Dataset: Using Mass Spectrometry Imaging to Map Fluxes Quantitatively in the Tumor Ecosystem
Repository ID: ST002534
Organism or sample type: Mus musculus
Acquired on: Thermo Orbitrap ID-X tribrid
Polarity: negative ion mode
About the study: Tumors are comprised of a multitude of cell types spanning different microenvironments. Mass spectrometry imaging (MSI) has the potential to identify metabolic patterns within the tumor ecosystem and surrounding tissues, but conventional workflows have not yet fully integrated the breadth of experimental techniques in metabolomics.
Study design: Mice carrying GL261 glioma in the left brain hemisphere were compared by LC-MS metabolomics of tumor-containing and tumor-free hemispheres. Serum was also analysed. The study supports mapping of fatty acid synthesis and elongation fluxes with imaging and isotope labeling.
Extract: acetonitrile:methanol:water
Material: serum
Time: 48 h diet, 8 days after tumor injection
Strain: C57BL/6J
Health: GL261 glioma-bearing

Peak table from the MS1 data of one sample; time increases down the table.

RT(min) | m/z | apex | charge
6.46 | 115.041 | 6.3e3 | -
6.46 | 326.129 | 5.7e3 | -
6.46 | 261.008 | 5.7e3 | -
6.46 | 247.096 | 4.7e3 | -
6.46 | 249.100 | 4.1e3 | -
6.46 | 98.956 | 3.3e3 | -
6.46 | 83.026 | 3.2e3 | -
6.46 | 112.987 | 3.0e3 | -
6.46 | 397.005 | 2.8e3 | -
6.46 | 282.255 | 2.7e3 | -
6.49 | 319.028 | 3.6e4 | -
6.49 | 316.124 | 2.9e4 | -
6.49 | 315.120 | 2.6e4 | -
6.49 | 318.130 | 2.1e4 | -
6.49 | 321.034 | 1.9e4 | -
6.49 | 322.037 | 1.6e4 | 1
6.49 | 320.031 | 1.5e4 | -
6.49 | 313.113 | 1.3e4 | -
6.49 | 167.044 | 8.6e3 | -
6.49 | 130.043 | 6.2e3 | -
6.49 | 169.051 | 5.9e3 | -
6.49 | 320.137 | 5.7e3 | -
6.49 | 168.047 | 5.7e3 | -
6.49 | 170.054 | 4.7e3 | -
6.49 | 205.832 | 3.7e3 | -
6.49 | 356.150 | 3.0e3 | -
6.53 | 134.037 | 1.3e5 | -
6.53 | 127.052 | 1.2e5 | -
6.53 | 129.058 | 7.4e4 | -
6.53 | 128.055 | 5.8e4 | -
6.53 | 130.062 | 5.1e4 | -
6.53 | 317.127 | 2.3e4 | -
6.53 | 314.117 | 1.6e4 | -
6.53 | 174.042 | 1.2e4 | -
6.53 | 319.133 | 1.0e4 | -
6.53 | 175.046 | 9.7e3 | -
6.53 | 294.142 | 8.8e3 | -
6.53 | 295.145 | 5.7e3 | -
6.53 | 293.138 | 5.3e3 | -
6.53 | 296.148 | 5.0e3 | -
6.53 | 292.135 | 3.9e3 | -
6.53 | 485.178 | 2.8e3 | -
6.56 | 135.041 | 1.1e5 | -
6.56 | 177.051 | 5.3e4 | -
6.56 | 176.048 | 4.2e4 | -
6.56 | 178.055 | 3.9e4 | -
6.56 | 174.041 | 3.5e4 | -
6.56 | 175.044 | 2.0e4 | -
6.56 | 179.058 | 1.7e4 | -
6.56 | 159.032 | 7.3e3 | -
6.56 | 710.819 | 7.0e3 | 2
6.56 | 129.040 | 5.8e3 | -
6.56 | 142.051 | 5.6e3 | -
6.56 | 145.052 | 4.0e3 | -
6.56 | 713.327 | 3.9e3 | 2
6.56 | 142.052 | 3.4e3 | -
6.56 | 255.245 | 2.9e3 | -
6.60 | 162.983 | 1.1e5 | -
6.60 | 125.900 | 3.5e4 | -
6.60 | 177.053 | 1.6e4 | -
6.60 | 134.056 | 7.4e3 | -
6.60 | 301.105 | 6.3e3 | -
6.60 | 167.046 | 5.3e3 | -
6.60 | 299.097 | 5.2e3 | -
6.60 | 114.020 | 4.6e3 | -
6.60 | 135.060 | 4.3e3 | -
6.60 | 300.101 | 4.3e3 | -
6.60 | 328.113 | 2.9e3 | -
6.60 | 303.092 | 2.7e3 | -
6.63 | 224.024 | 2.2e4 | -
6.63 | 224.026 | 1.1e4 | -
6.63 | 113.036 | 9.9e3 | -
6.63 | 131.049 | 5.7e3 | -
6.63 | 302.108 | 4.7e3 | -
6.63 | 171.009 | 3.9e3 | -
6.63 | 169.052 | 3.9e3 | -
6.63 | 221.155 | 3.7e3 | -
6.63 | 132.034 | 3.0e3 | -
6.63 | 182.043 | 2.9e3 | -
6.63 | 226.030 | 2.8e3 | -
6.67 | 305.012 | 1.5e4 | -
6.67 | 118.023 | 1.2e4 | -
6.67 | 76.971 | 1.1e4 | -
6.67 | 341.110 | 6.9e3 | -
6.67 | 474.844 | 6.4e3 | -
6.67 | 305.996 | 4.4e3 | -
6.67 | 414.877 | 4.1e3 | -
6.67 | 396.866 | 3.8e3 | -
6.67 | 198.954 | 3.3e3 | -
6.67 | 406.903 | 3.1e3 | -
6.67 | 283.105 | 2.9e3 | -
6.67 | 127.948 | 2.7e3 | -
6.71 | 95.980 | 6.4e4 | -
6.71 | 96.978 | 4.2e4 | -
6.71 | 119.026 | 3.3e4 | -
6.71 | 232.925 | 3.0e4 | -
6.71 | 173.958 | 1.3e4 | 1
6.71 | 292.892 | 1.3e4 | -
6.71 | 155.947 | 1.3e4 | -
6.71 | 194.940 | 1.3e4 | -
6.71 | 310.902 | 1.2e4 | -
6.71 | 248.984 | 1.2e4 | -
6.71 | 120.029 | 1.1e4 | -
6.71 | 336.899 | 8.3e3 | 1
6.71 | 208.935 | 5.4e3 | -
6.71 | 176.929 | 4.6e3 | -
6.71 | 313.931 | 3.6e3 | -
6.71 | 236.929 | 3.5e3 | -
6.71 | 312.901 | 3.4e3 | -
6.71 | 294.890 | 3.4e3 | -
6.71 | 233.924 | 3.4e3 | -
6.71 | 208.937 | 3.2e3 | -
6.71 | 193.028 | 3.0e3 | -
6.71 | 115.050 | 2.9e3 | -
6.71 | 276.932 | 2.9e3 | -
6.71 | 300.049 | 2.7e3 | -
6.74 | 194.907 | 8.3e4 | 1
6.74 | 117.020 | 6.3e4 | -
6.74 | 118.023 | 3.3e4 | -
6.74 | 235.954 | 1.7e4 | -
6.74 | 326.962 | 1.5e4 | -
6.74 | 329.972 | 1.1e4 | -
6.74 | 212.963 | 9.7e3 | -
6.74 | 235.956 | 8.7e3 | -
6.74 | 251.994 | 8.5e3 | -
6.74 | 215.973 | 6.8e3 | -
6.74 | 272.883 | 4.6e3 | -
6.74 | 95.952 | 4.5e3 | -
6.74 | 212.965 | 4.4e3 | -
6.74 | 215.975 | 3.8e3 | -
6.74 | 175.016 | 3.7e3 | -
6.74 | 272.886 | 3.7e3 | -
6.74 | 899.917 | 3.1e3 | -
6.74 | 91.032 | 3.0e3 | -
6.74 | 115.051 | 3.0e3 | -
6.74 | 285.135 | 2.9e3 | -
6.74 | 137.968 | 2.8e3 | -
6.78 | 278.002 | 1.3e5 | 1
6.78 | 94.983 | 3.2e4 | -
6.78 | 200.973 | 1.5e4 | 1
6.78 | 76.032 | 7.7e3 | -
6.78 | 281.013 | 7.1e3 | -
6.78 | 182.997 | 7.1e3 | -
6.78 | 355.979 | 5.8e3 | -
6.78 | 299.983 | 5.1e3 | -
6.78 | 200.969 | 4.0e3 | -
6.78 | 136.007 | 3.4e3 | -
6.78 | 203.834 | 3.2e3 | -
6.78 | 112.937 | 3.1e3 | -
6.82 | 107.046 | 1.3e5 | -
6.82 | 106.042 | 9.6e4 | -
6.82 | 74.025 | 7.2e4 | -
6.82 | 104.037 | 1.4e4 | -
6.82 | 156.948 | 9.5e3 | -
6.82 | 166.015 | 8.7e3 | -
6.82 | 231.060 | 8.1e3 | -
6.82 | 174.018 | 7.7e3 | -
6.82 | 199.056 | 7.3e3 | -
6.82 | 281.011 | 7.1e3 | -
6.82 | 91.024 | 5.9e3 | -
6.82 | 221.951 | 5.5e3 | -
6.82 | 232.063 | 4.9e3 | -
6.82 | 896.908 | 4.5e3 | 2
6.82 | 231.062 | 4.3e3 | -
6.82 | 234.070 | 4.2e3 | -
6.82 | 203.067 | 4.1e3 | -
6.82 | 233.066 | 3.4e3 | -
6.82 | 356.038 | 3.4e3 | -
6.82 | 95.953 | 3.0e3 | -
6.82 | 199.977 | 2.9e3 | -
6.82 | 144.028 | 2.7e3 | -
6.85 | 277.115 | 3.2e4 | -
6.85 | 278.118 | 2.3e4 | -
6.85 | 276.112 | 2.1e4 | -
6.85 | 214.049 | 2.0e4 | -
6.85 | 214.051 | 1.7e4 | -
6.85 | 279.122 | 1.6e4 | -
6.85 | 234.029 | 1.5e4 | -
6.85 | 275.108 | 1.4e4 | -
6.85 | 274.105 | 1.2e4 | -
6.85 | 280.125 | 9.3e3 | -
6.85 | 217.059 | 8.2e3 | -
6.85 | 274.107 | 8.1e3 | -
6.85 | 232.022 | 7.7e3 | -
6.85 | 211.001 | 5.7e3 | -
6.85 | 306.990 | 5.4e3 | -
6.85 | 211.004 | 5.3e3 | -
6.85 | 230.015 | 5.3e3 | -
6.85 | 281.128 | 5.3e3 | -
6.85 | 199.058 | 4.9e3 | -
6.85 | 182.999 | 4.6e3 | -
6.85 | 233.025 | 4.5e3 | -
6.85 | 384.967 | 4.3e3 | -
6.85 | 255.225 | 4.1e3 | -
6.85 | 270.970 | 3.3e3 | -
6.89 | 151.044 | 4.5e4 | 1
6.89 | 230.997 | 2.4e4 | 1
6.89 | 172.001 | 2.3e4 | -
6.89 | 168.991 | 1.5e4 | -
6.89 | 168.992 | 9.0e3 | -
